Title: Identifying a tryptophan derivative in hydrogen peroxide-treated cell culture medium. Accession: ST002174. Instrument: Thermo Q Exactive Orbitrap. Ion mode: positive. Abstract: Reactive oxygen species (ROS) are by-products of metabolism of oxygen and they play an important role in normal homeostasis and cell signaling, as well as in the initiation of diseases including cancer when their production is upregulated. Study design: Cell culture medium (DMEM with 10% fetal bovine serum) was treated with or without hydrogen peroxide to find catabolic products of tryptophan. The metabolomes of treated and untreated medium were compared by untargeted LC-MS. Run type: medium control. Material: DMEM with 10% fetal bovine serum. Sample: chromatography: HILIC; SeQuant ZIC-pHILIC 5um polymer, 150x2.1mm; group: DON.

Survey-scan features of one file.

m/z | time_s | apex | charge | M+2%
337.1808 | 1132 | 4.6e4 | - | -
267.0615 | 1132 | 3.9e4 | - | -
212.0374 | 1134 | 1.0e5 | - | -
155.0910 | 1134 | 8.8e4 | - | -
84.0671 | 1134 | 5.4e4 | - | -
170.0977 | 1134 | 5.1e4 | - | -
154.1234 | 1135 | 2.3e5 | - | -
251.1343 | 1135 | 9.1e4 | - | -
360.1950 | 1135 | 5.9e4 | - | -
147.1449 | 1137 | 4.8e5 | 1 | -
366.2135 | 1137 | 1.8e5 | - | -
102.0917 | 1137 | 1.3e5 | - | -
199.1161 | 1137 | 1.2e5 | - | -
149.1166 | 1137 | 1.2e5 | - | -
226.0854 | 1137 | 1.2e5 | - | -
199.0901 | 1137 | 7.1e4 | - | -
231.0683 | 1137 | 5.4e4 | - | -
185.0680 | 1137 | 3.9e4 | - | -
147.0807 | 1138 | 4.0e5 | - | -
128.0707 | 1138 | 1.8e5 | - | -
130.0595 | 1138 | 1.6e5 | - | -
99.0921 | 1138 | 1.4e5 | - | -
212.0397 | 1138 | 9.3e4 | - | -
212.1518 | 1138 | 8.4e4 | - | -
84.0676 | 1138 | 4.4e4 | - | -
84.0956 | 1138 | 4.4e4 | - | -
147.0797 | 1141 | 3.6e5 | - | -
147.0150 | 1143 | 5.9e4 | - | -
406.6897 | 1146 | 4.1e4 | - | -
156.1381 | 1147 | 8.7e4 | - | -
406.1879 | 1150 | 1.0e5 | - | -
139.0500 | 1151 | 6.8e4 | - | -
252.1620 | 1161 | 4.4e4 | 2 | -
175.0756 | 1167 | 1.5e5 | - | -
124.0412 | 1169 | 1.3e5 | - | -
218.9835 | 1173 | 5.5e4 | - | -
233.9139 | 1175 | 8.9e4 | 1 | -
164.9810 | 1176 | 4.3e4 | - | -
175.1596 | 1177 | 4.2e5 | 1 | -
185.0794 | 1177 | 1.1e5 | - | -
